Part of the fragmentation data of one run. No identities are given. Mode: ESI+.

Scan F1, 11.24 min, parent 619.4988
# ProductMz  Rel. Int.
107.9914  27
191.0635  16
196.9027  16
221.0480  14
237.1993  14
261.0048  13
267.2567  13
279.1814  17
309.2307  13
313.9049  13
320.9499  15
325.2918  15
338.1344  13
341.2415  15
342.8336  14
357.2234  13
365.0362  13
366.0853  14
375.3600  14
397.3742  14
401.2953  13
403.4408  13
413.3521  14
445.4510  15
492.3078  14
505.6525  13
537.4762  14
549.5366  13
550.4963  13
551.5930  14
559.6673  13
560.6413  13
572.1669  14
616.7113  32
617.5948  15
619.5003  100

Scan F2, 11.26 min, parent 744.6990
# ProductMz  Rel. Int.
82.9645  8
87.0684  11
127.0965  7
197.0178  7
208.1113  9
213.1605  8
216.9681  7
249.1317  9
258.7175  9
263.1460  7
279.2122  9
295.1428  8
306.1939  8
308.2065  14
313.2617  8
325.3109  8
349.3775  8
352.2484  8
359.2755  8
367.2591  8
394.3378  8
399.3254  8
409.2933  7
419.3084  9
433.4171  7
469.7337  10
472.9146  12
473.4638  8
487.4210  8
505.9359  8
579.9465  8
632.5464  14
689.1547  8
741.6236  8
742.6788  17
744.7002  100

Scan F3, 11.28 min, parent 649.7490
# ProductMz  Rel. Int.
123.1345  3
139.1403  3
147.9774  4
157.0343  4
194.2467  4
195.1523  3
212.1680  3
213.1703  11
214.1723  5
217.0268  3
229.1849  3
231.1822  3
233.0115  3
266.9688  3
271.2448  4
274.2592  3
344.3292  4
406.4038  3
423.3817  4
425.1248  4
462.3295  3
475.5120  5
490.5669  3
535.5551  5
536.5764  5
537.3936  3
537.5731  18
538.5697  4
553.1323  4
590.7044  5
601.7797  3
646.5789  3
646.7268  4
647.7350  26
647.8208  5
649.7499  100

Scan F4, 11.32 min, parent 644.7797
# ProductMz  Rel. Int.
76.9308  19
88.1117  18
108.0173  22
134.0856  20
139.1384  21
141.0224  18
177.1328  40
185.1718  17
193.1313  37
196.1489  18
211.1471  19
213.1689  100
213.2067  23
214.1706  36
214.9668  17
229.1676  18
231.1873  24
251.2426  18
273.3240  21
299.2964  19
303.0956  17
326.3470  17
350.3124  26
365.3564  21
365.8884  21
391.4550  17
412.2192  19
423.3781  20
477.5122  21
517.4295  20
535.5564  36
536.5672  20
579.2778  18
587.7934  21
619.0048  17
644.7734  18

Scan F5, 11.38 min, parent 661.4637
# ProductMz  Rel. Int.
101.0717  16
124.0462  12
147.9875  16
184.8852  12
190.1249  13
203.1830  12
210.8958  15
213.0008  12
250.8782  13
254.2838  13
264.2667  13
280.0920  12
290.1716  11
301.2120  12
310.9319  11
320.9201  11
321.2443  21
333.1964  11
351.3364  14
370.0031  12
371.2315  12
375.2910  17
397.2373  12
422.3159  13
477.3194  15
495.2570  18
519.4219  16
534.3284  11
550.3625  15
592.5062  12
602.4672  15
603.4543  12
658.5137  17
659.4962  16
659.5369  12
661.4655  100

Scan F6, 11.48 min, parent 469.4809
# ProductMz  Rel. Int.
106.9960  61
121.1234  75
124.1151  82
125.8398  61
145.1313  53
158.0499  70
158.9986  59
176.1041  79
185.9214  49
203.1477  45
204.0497  55
207.1283  92
213.0614  54
215.0363  62
245.2771  72
257.1589  47
258.9313  67
261.1177  47
271.1715  55
285.2132  72
287.2311  51
288.2362  72
299.2275  53
309.2417  45
316.8640  75
338.3805  93
341.3412  46
343.2968  74
345.2953  61
382.4423  100
384.3225  63
387.2785  61
425.4199  58
427.3493  74
466.3865  74
467.4390  55

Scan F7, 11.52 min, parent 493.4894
# ProductMz  Rel. Int.
55.0855  13
82.9647  16
121.0658  15
133.0124  13
141.0025  9
184.9268  23
198.1508  12
203.1039  11
211.1810  14
223.1803  9
224.1823  12
241.8998  10
251.1830  9
256.8832  16
269.1949  37
270.1956  20
273.0621  11
291.8640  13
302.2320  10
311.3691  10
318.8612  11
349.2261  10
357.2294  13
358.2334  14
359.2274  11
376.3956  10
381.3374  70
381.8855  10
408.8740  10
411.2834  11
426.8948  11
429.2188  10
455.4065  11
472.5521  10
490.5208  11
493.4916  100

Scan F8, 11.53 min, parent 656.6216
# ProductMz  Rel. Int.
91.0002  8
99.1040  8
150.1670  8
163.0313  9
216.9693  9
225.1245  12
228.0506  12
264.1827  8
266.1971  8
282.1844  10
286.2499  8
334.3089  8
358.0189  10
369.3165  8
370.3181  9
403.3791  8
427.2687  9
432.3230  9
434.3427  10
503.4532  9
509.5111  8
529.3377  8
544.4766  32
546.4888  13
547.5034  12
549.4961  8
569.1392  10
569.4333  8
587.3143  9
588.4953  8
591.1992  9
591.6174  16
616.1336  8
626.4954  11
636.6727  8
656.6244  100

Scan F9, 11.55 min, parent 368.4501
# ProductMz  Rel. Int.
61.0280  8
66.9449  6
106.9595  7
121.0747  7
129.0818  7
135.0161  8
154.8389  7
154.9775  8
158.9724  8
167.9947  11
183.2012  7
184.1819  7
184.9057  6
185.9018  9
200.8740  6
203.0833  6
212.1050  6
222.2020  7
230.2447  7
243.1189  6
247.1869  6
268.1474  7
269.0401  5
272.8259  9
283.2838  4
309.1815  5
320.2689  6
323.1820  5
324.3459  40
324.3947  5
325.3551  27
326.3597  5
331.2368  9
348.2666  5
357.9939  8
368.4498  100

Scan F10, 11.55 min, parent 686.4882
# ProductMz  Rel. Int.
96.9289  31
157.1405  29
200.1337  37
203.1457  33
210.0631  28
218.9397  31
225.0914  36
226.9625  33
229.1600  30
233.9364  29
242.2998  42
250.2373  31
252.8921  30
257.2672  32
259.0270  28
284.8283  30
308.0326  31
324.3087  28
359.2023  28
381.3209  30
401.7778  32
416.3033  29
417.2773  31
429.3123  29
430.1957  33
455.0146  28
517.3566  33
551.3481  29
599.0577  30
619.5238  30
627.3762  38
628.5020  44
631.5457  31
683.0833  29
683.4866  77
686.4877  100

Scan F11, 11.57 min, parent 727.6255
# ProductMz  Rel. Int.
119.1140  11
140.9886  11
159.0065  12
173.1550  11
173.1916  14
177.1753  12
193.1487  10
206.9873  15
229.1933  11
251.1445  10
257.0048  10
258.2206  12
260.2179  12
342.2992  14
353.0415  11
390.2442  12
390.8743  11
415.3056  11
557.4012  11
563.5480  10
585.5245  10
619.3120  12
645.0990  13
647.0647  12
657.6467  12
658.2484  11
658.6329  21
659.6390  12
660.6492  15
682.6215  10
685.1378  11
685.5792  100
686.5890  27
687.5959  13
688.5974  11
727.6238  41

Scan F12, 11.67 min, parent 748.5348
# ProductMz  Rel. Int.
111.1182  13
123.9401  14
145.0834  12
163.0074  11
177.1178  15
204.1394  10
218.9160  15
228.0841  12
235.0931  15
251.0886  11
252.1333  11
254.1511  12
307.2803  11
366.3345  12
366.9168  11
371.1441  14
371.1747  11
419.2747  14
423.2731  13
424.2672  12
461.2564  11
475.4006  12
533.2913  14
554.3973  12
577.3442  11
635.5372  13
666.5270  17
667.5292  29
680.4539  11
688.5085  38
689.5081  30
703.5190  11
744.5327  37
745.5408  15
746.8152  12
748.5355  100

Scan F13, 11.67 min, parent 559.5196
# ProductMz  Rel. Int.
80.9532  19
89.0612  10
107.9684  12
138.9249  15
165.1208  15
172.0348  13
176.0603  10
182.8907  14
184.8882  14
205.1290  11
215.1010  13
216.9224  12
221.0777  11
225.8888  13
258.8182  10
262.9504  14
268.9378  11
269.0682  11
301.2091  12
324.9860  10
335.1957  16
337.1091  11
358.7721  13
393.2859  12
403.2431  14
420.8799  12
427.1631  15
446.4517  12
527.3403  13
545.7161  11
557.1056  10
557.3756  22
557.4594  21
557.4776  19
557.5927  15
559.5183  100

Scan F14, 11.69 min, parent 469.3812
# ProductMz  Rel. Int.
80.9480  27
104.9743  23
107.1463  25
107.9668  27
140.9714  16
149.1369  33
158.9655  18
175.0392  27
176.0716  18
184.1411  22
184.8887  17
195.1085  21
213.0137  18
215.1515  22
226.0602  19
230.9914  17
287.1815  38
295.1194  20
295.1827  25
300.0834  15
300.9414  24
327.1592  20
331.1624  25
334.1136  25
337.0048  20
339.1723  20
343.8745  19
344.2248  19
347.1557  22
353.2116  25
373.1668  19
381.1968  19
425.2937  29
466.4302  20
467.5464  18
469.3880  100

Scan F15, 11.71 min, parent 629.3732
# ProductMz  Rel. Int.
63.9799  9
95.0878  10
99.0819  10
117.0929  11
135.0072  8
173.1525  8
175.0330  9
176.0655  8
206.8979  8
209.0824  8
220.9713  8
245.2556  8
283.2652  8
288.0460  8
301.1366  9
310.8794  9
323.3002  8
343.1306  10
415.1371  10
437.1841  8
474.9758  9
485.5135  10
491.3917  9
497.2699  11
503.3881  9
529.3781  10
544.4767  8
559.3787  9
562.4294  9
573.3626  10
585.3907  8
585.5468  9
625.9169  8
627.3351  8
627.6072  12
629.3742  100

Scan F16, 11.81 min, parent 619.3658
# ProductMz  Rel. Int.
80.9692  9
123.9439  12
158.9636  12
162.9127  13
168.9012  10
185.9021  9
196.8681  10
200.8542  9
205.1136  10
207.0856  11
217.9047  10
232.0447  9
247.2038  9
251.9867  12
256.9525  10
274.8065  10
274.9317  10
276.8732  13
301.1526  9
302.8000  13
317.1694  9
367.2462  12
369.3672  17
377.2136  12
394.1160  11
425.1049  11
437.2151  13
440.8888  10
573.3691  9
575.4654  11
615.5577  9
616.1990  10
616.5718  18
617.4621  20
617.5123  11
619.3656  100

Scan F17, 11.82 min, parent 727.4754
# ProductMz  Rel. Int.
87.0482  14
97.0728  13
157.0895  12
162.0511  11
167.9210  12
203.1242  14
214.1533  12
216.9144  12
243.9392  16
258.1552  13
259.1270  13
309.9116  12
389.9636  12
390.7923  12
399.0842  14
414.8434  12
426.9389  12
428.0651  15
487.3128  15
519.1255  13
520.9523  11
528.2964  17
551.3511  13
561.0601  12
599.2975  15
626.9036  13
659.4583  13
683.0349  12
685.4329  100
686.4376  41
689.7323  11
689.9986  12
691.0433  12
691.8588  13
719.8642  13
727.4733  26

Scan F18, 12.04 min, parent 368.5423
# ProductMz  Rel. Int.
70.9166  57
82.9683  62
83.9655  34
86.1234  58
107.1202  74
111.1221  92
112.8937  91
129.1166  71
133.1347  74
134.0585  69
138.9408  59
147.1628  100
162.1870  37
175.0939  66
184.2365  55
184.9712  99
186.9504  78
198.1696  56
203.1742  62
221.8936  67
233.1446  77
236.8476  52
243.1244  60
250.2564  53
279.3035  48
280.3379  33
292.3341  60
327.3802  35
334.2253  45
363.7308  53

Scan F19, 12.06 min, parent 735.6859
# ProductMz  Rel. Int.
146.8784  14
149.0355  12
151.1595  16
175.1623  14
178.0634  14
184.1283  12
234.1627  12
242.9229  13
276.9726  12
296.2154  12
296.9892  13
328.2478  14
337.1322  12
343.1124  15
344.2476  15
344.8861  13
348.3136  15
355.3318  12
387.0523  13
391.3786  13
410.9412  12
431.0675  14
450.3744  12
474.0136  13
500.3766  12
502.2417  14
519.4789  17
583.0400  13
615.3176  15
671.6332  15
689.6784  13
693.2230  13
705.3677  12
733.7438  16
733.7977  21
735.6901  100

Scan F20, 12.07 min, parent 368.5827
# ProductMz  Rel. Int.
93.1106  72
115.1286  48
134.0751  100
135.9024  61
136.1482  65
140.1395  51
175.1048  65
181.1655  59
184.8748  39
185.7978  29
203.2130  52
209.1971  74
218.2745  50
219.2685  48
221.1154  46
256.1680  55
258.7617  51
271.1924  73
273.9859  30
276.2284  38
297.0930  71
313.3093  66
329.2346  40
340.3300  68
351.7957  32
361.3657  39

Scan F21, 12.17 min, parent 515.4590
# ProductMz  Rel. Int.
82.9653  21
90.9990  13
107.9924  14
149.0889  15
158.0706  13
163.0381  16
176.1065  12
185.0150  12
207.0258  12
211.0325  13
212.1256  13
221.0458  12
231.0343  12
234.1177  11
242.9851  13
251.1785  11
256.3150  11
257.3250  12
283.3228  19
284.3209  20
287.2650  13
288.2148  12
302.3306  13
309.8783  23
312.1046  12
348.2182  14
376.3739  12
383.3522  12
411.3538  14
413.3643  12
427.3568  11
438.3256  11
459.4264  11
469.4110  23
512.5555  12
515.4604  100

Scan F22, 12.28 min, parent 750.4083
# ProductMz  Rel. Int.
87.0467  13
131.0342  14
132.9915  13
190.9016  13
206.8979  13
226.9512  14
228.8772  15
286.8159  13
287.1560  13
304.9777  15
313.1656  13
314.8988  13
315.0822  13
319.2029  12
321.1663  13
351.7953  12
371.1443  14
371.2052  14
388.9496  13
416.2759  13
427.2040  11
482.9588  15
519.9664  13
562.5283  12
565.3465  14
656.4819  16
701.5429  15
709.3821  100
710.3789  54
711.3759  37
711.5081  12
712.3787  27
730.5905  12
747.4829  14
747.5734  15
748.3911  12

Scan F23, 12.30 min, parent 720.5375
# ProductMz  Rel. Int.
132.9886  20
157.1045  22
184.0773  21
191.0272  23
202.0224  18
232.8935  23
243.9425  19
254.8698  19
291.2146  18
326.8901  18
345.2513  21
376.9785  20
378.8179  21
380.9992  21
381.9349  18
389.3008  18
396.9644  23
401.8333  24
403.2811  19
413.1692  20
432.9985  18
435.3014  22
436.2683  26
452.2732  18
494.2491  19
496.2886  22
497.3120  19
565.3677  22
583.2361  22
608.4141  29
627.6062  20
632.9360  19
679.0670  20
686.4270  20
717.5624  23
720.5381  100

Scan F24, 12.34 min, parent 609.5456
# ProductMz  Rel. Int.
50.9964  13
87.0635  11
90.9976  20
134.0217  13
134.0470  16
148.1163  11
161.0003  11
165.9338  11
177.1734  12
181.9932  14
244.0798  12
264.2205  11
264.9319  12
270.2261  13
284.8842  12
287.2480  11
289.0501  15
292.0594  11
294.1594  12
299.3719  12
303.1538  13
316.0612  11
333.1705  12
371.2352  23
384.2718  12
391.0081  13
411.4552  11
445.3678  11
474.2202  13
497.3900  14
530.5078  11
534.4531  12
535.4693  12
553.4303  11
588.5566  11
609.5462  100

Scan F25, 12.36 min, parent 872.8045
# ProductMz  Rel. Int.
80.9652  9
108.0097  13
174.9989  10
186.1809  10
194.7988  15
200.9961  10
227.0044  11
229.1872  11
267.1454  13
278.2744  13
300.0521  11
309.3452  10
315.9079  10
316.2578  11
332.1393  10
355.0277  10
374.2735  11
374.3235  16
396.3354  9
418.3090  10
420.2630  13
429.2524  11
432.9012  12
476.3978  10
482.9731  11
513.4866  10
586.8913  11
590.0019  10
628.1296  10
665.5264  11
692.6619  10
815.8842  11
818.9365  10
870.7972  18
870.9078  12
872.8043  100

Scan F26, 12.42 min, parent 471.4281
# ProductMz  Rel. Int.
107.9907  20
118.0117  11
122.9982  11
124.1137  13
133.1131  13
149.0110  10
159.0024  12
161.9818  15
173.1700  10
182.9312  10
197.1582  14
205.1259  10
206.9379  12
213.1062  10
218.9706  12
233.2432  12
244.7400  16
245.9919  10
253.0923  13
254.0294  13
275.0264  10
288.2407  9
305.0027  10
327.6714  10
337.2044  10
345.2024  9
361.0301  11
367.1527  14
371.2285  10
379.3857  11
411.2907  11
427.3912  14
447.0778  14
469.4861  23
469.5740  9
471.4293  100

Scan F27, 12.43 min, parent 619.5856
# ProductMz  Rel. Int.
152.1686  13
176.1249  17
198.9385  14
206.9666  15
216.9916  16
227.0336  14
231.0686  14
256.1590  17
261.2403  18
266.2871  15
293.3037  12
315.2957  13
333.2417  13
337.2607  16
339.0265  12
365.2579  12
414.9188  15
431.4829  16
455.1960  12
455.3318  14
459.4393  16
476.4225  12
491.3312  20
538.7824  14
561.5434  17
571.7043  13
573.5610  13
573.6884  12
574.5650  12
575.7475  15
577.1891  15
583.1849  12
601.6215  16
617.6232  33
617.8172  18
619.5864  100

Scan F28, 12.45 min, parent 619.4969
# ProductMz  Rel. Int.
88.0006  16
91.0117  24
98.0875  16
106.9853  13
107.9932  15
158.0543  13
163.0342  14
163.0875  17
190.9446  18
206.9326  17
213.0500  17
217.1250  13
218.9700  21
223.0501  13
227.0017  21
230.1876  14
234.2563  14
255.2835  27
269.3043  18
283.1476  13
290.9924  14
348.3469  13
371.4292  14
433.2986  16
437.2971  14
437.3720  13
444.4184  15
456.0482  13
513.7346  14
559.3885  14
611.5443  15
616.6531  22
616.7033  17
617.3049  15
617.5565  20
619.4953  100

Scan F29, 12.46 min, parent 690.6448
# ProductMz  Rel. Int.
87.0817  18
121.0092  16
139.8954  21
141.0170  21
184.9298  18
206.1844  23
216.9404  16
216.9710  18
221.0002  20
227.0002  33
228.0000  17
233.1015  17
248.9137  19
250.0473  16
275.3308  16
297.1665  18
299.1901  16
313.0734  16
315.2335  21
333.2200  21
358.8590  16
413.2905  18
414.0264  18
437.2847  18
463.0974  16
463.2985  19
493.4542  16
523.4775  18
548.6260  16
577.4918  39
578.4892  16
603.1906  19
627.1985  23
634.5554  19
688.6079  17
690.6448  100

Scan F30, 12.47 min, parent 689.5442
# ProductMz  Rel. Int.
80.9681  8
124.1015  6
147.1287  10
149.0131  7
149.0777  6
195.1155  7
216.9390  8
233.1929  6
239.0810  9
267.0006  6
283.2882  7
405.3015  7
420.3057  7
429.1919  7
448.2654  6
451.6980  7
455.0019  6
465.2751  13
511.0297  7
521.0639  8
525.3882  6
560.5560  7
563.0391  6
569.4820  7
577.4163  14
578.4152  10
593.5261  6
594.0009  6
641.5994  7
647.5296  7
685.4796  7
686.4866  25
687.4933  13
687.5772  7
687.6166  7
689.5427  100

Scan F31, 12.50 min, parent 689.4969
# ProductMz  Rel. Int.
62.0736  6
162.9693  6
168.9641  6
195.0797  6
206.9093  6
216.9620  6
218.1201  6
221.0008  7
226.9478  6
258.8885  8
267.2647  6
270.3021  9
304.9742  6
316.2442  6
320.9562  6
343.8728  7
353.0455  6
367.1604  6
426.2596  6
429.0014  7
465.2495  21
467.2827  9
485.0886  6
490.5768  8
521.2364  9
564.9999  6
577.3735  24
578.3821  14
578.4417  7
579.3566  6
579.3979  6
679.7331  6
683.9531  6
686.5230  6
687.4553  10
689.4983  100

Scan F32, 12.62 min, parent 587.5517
# ProductMz  Rel. Int.
80.9521  9
90.9774  10
106.9652  10
158.9610  11
163.1527  12
191.8979  10
198.8636  9
202.9943  11
216.9190  9
226.9510  10
227.0384  10
227.2002  11
244.9795  9
248.1039  10
252.9303  13
273.1408  10
282.8115  9
307.2117  8
332.9551  10
333.0857  9
334.0006  8
334.9822  9
342.7581  11
355.1005  17
368.9925  10
370.2422  13
371.1719  9
389.0060  13
390.9925  10
398.8298  12
452.2008  12
473.0950  14
517.3834  10
585.4707  16
585.5325  13
587.5504  100

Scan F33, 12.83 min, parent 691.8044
# ProductMz  Rel. Int.
158.1983  14
159.0272  15
177.0918  17
177.1950  16
190.1020  17
200.2031  19
201.0395  13
207.0004  15
219.0116  14
233.2822  14
247.1960  14
258.1931  13
280.2184  21
291.3502  13
327.3690  15
336.1144  13
357.3033  13
359.3545  13
371.0226  13
385.3945  15
457.4808  14
461.2052  14
463.9805  14
465.4431  19
484.1266  14
555.7247  14
558.6251  14
577.6143  34
578.6237  19
579.6309  29
628.9131  13
644.7279  20
673.2838  13
688.8240  14
689.7880  100
691.8024  95

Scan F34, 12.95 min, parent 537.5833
# ProductMz  Rel. Int.
103.0800  6
124.1342  7
159.0177  10
178.0799  6
181.2297  7
184.1400  6
207.0162  5
211.1647  7
217.0045  5
249.2027  5
251.0421  7
301.0628  5
325.9321  6
336.8294  6
336.9316  8
344.3033  7
347.1164  5
349.2534  5
369.3334  5
371.3036  6
379.9477  5
398.9642  6
408.9219  5
413.4817  6
464.8367  6
471.9683  7
481.4167  6
481.9796  6
493.5630  5
494.5706  6
497.2004  6
531.9777  6
534.7465  5
535.4731  8
535.5483  5
537.5847  100

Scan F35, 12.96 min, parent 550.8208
# ProductMz  Rel. Int.
80.9784  14
87.0717  12
124.0965  16
145.1462  13
159.0195  11
163.0527  19
164.0588  10
190.9659  13
202.9288  10
216.9503  14
216.9989  11
228.0439  17
233.9970  11
242.1228  11
244.1348  14
266.9398  12
268.0937  12
281.1566  11
285.0035  12
290.0029  13
293.0479  10
313.3037  18
325.2325  13
329.2752  11
380.3936  12
390.1771  12
431.3087  12
459.9714  11
461.9008  12
463.1707  12
493.3289  15
509.1885  11
511.1689  14
547.5790  11
548.5677  15
550.8224  100

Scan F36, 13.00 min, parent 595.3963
# ProductMz  Rel. Int.
80.9560  12
198.0592  5
206.9127  6
209.0974  6
225.2421  6
239.1044  8
293.2248  5
295.7013  7
301.3755  5
304.0837  6
320.8973  5
327.3561  5
328.3651  5
329.0138  5
337.4070  5
339.3121  6
342.2479  5
357.1728  6
361.1474  7
371.1744  6
371.2587  6
380.8497  5
385.2071  6
396.1221  5
399.2380  5
403.2719  7
436.8539  5
523.5319  6
537.4342  100
538.4407  16
538.5250  5
539.4354  8
539.5173  9
550.0312  5
593.4920  7
593.5485  10

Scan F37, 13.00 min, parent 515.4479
# ProductMz  Rel. Int.
89.0139  42
90.9848  31
115.0297  49
119.0302  35
120.0539  30
132.9964  29
133.0423  27
134.0462  24
143.0271  100
148.0975  31
222.0967  24
228.9328  28
242.2996  32
247.0915  25
256.2849  28
261.0867  23
284.2849  36
304.1947  32
315.9029  26
318.8166  28
319.8121  30
336.8244  27
369.0251  26
387.2426  30
388.4366  25
411.0738  33
411.2955  56
413.2733  26
426.8613  25
465.3586  32
468.4341  33
469.3036  35
469.3517  23
481.3085  26
494.5475  26
513.4347  48

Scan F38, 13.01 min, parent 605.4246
# ProductMz  Rel. Int.
90.0628  9
90.9839  9
149.0013  8
149.1420  9
177.0237  8
178.9837  10
182.9576  11
200.9650  7
203.0817  9
235.0245  8
276.1606  7
331.1375  10
343.0353  8
345.1298  7
369.2275  11
376.8643  6
402.0312  9
409.2701  8
424.3305  7
435.9527  9
439.0921  7
449.0453  8
453.4201  11
479.0172  8
531.1967  7
537.4341  100
538.4356  44
539.4376  17
539.4495  11
540.4403  9
540.9821  8
542.0322  10
573.4131  7
601.1456  11
603.4575  36
603.5255  7

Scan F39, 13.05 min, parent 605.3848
# ProductMz  Rel. Int.
87.0479  5
90.0547  3
118.9700  6
149.0444  4
170.8900  3
177.1279  4
196.8585  4
232.0345  5
254.9701  5
275.0790  3
282.2966  3
309.9771  4
322.8046  4
345.1652  5
421.1421  4
425.2519  5
435.2134  4
475.5449  4
516.8089  3
526.9446  6
535.3652  3
537.2941  4
537.3971  100
537.4738  4
538.3987  24
538.4600  4
539.4009  17
540.4040  5
550.5438  3
559.7048  4
593.8306  5
602.5381  4
603.4117  29
603.4650  13
603.5259  7
605.3897  6

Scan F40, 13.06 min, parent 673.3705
# ProductMz  Rel. Int.
162.0474  6
175.1361  7
187.1417  6
217.1120  5
217.1560  4
233.0196  5
246.1038  5
337.1283  8
355.3249  6
383.7463  12
405.2866  4
427.2177  6
502.2753  6
503.2332  8
523.3823  7
536.9117  8
537.0361  6
537.3942  100
538.4014  51
539.3995  16
540.4041  4
563.4262  4
565.2301  5
603.5046  6
615.4001  5
618.9063  6
625.0388  5
631.4147  6
649.4405  5
669.9365  5
670.4435  7
670.4847  8
670.6134  5
671.3446  6
671.5469  8
671.6279  6

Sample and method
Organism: Mus musculus
Instrument: maXis
Sex: female
Health: healthy
Extract: ethanol-water (9:1)
Genotype: germ free
Method: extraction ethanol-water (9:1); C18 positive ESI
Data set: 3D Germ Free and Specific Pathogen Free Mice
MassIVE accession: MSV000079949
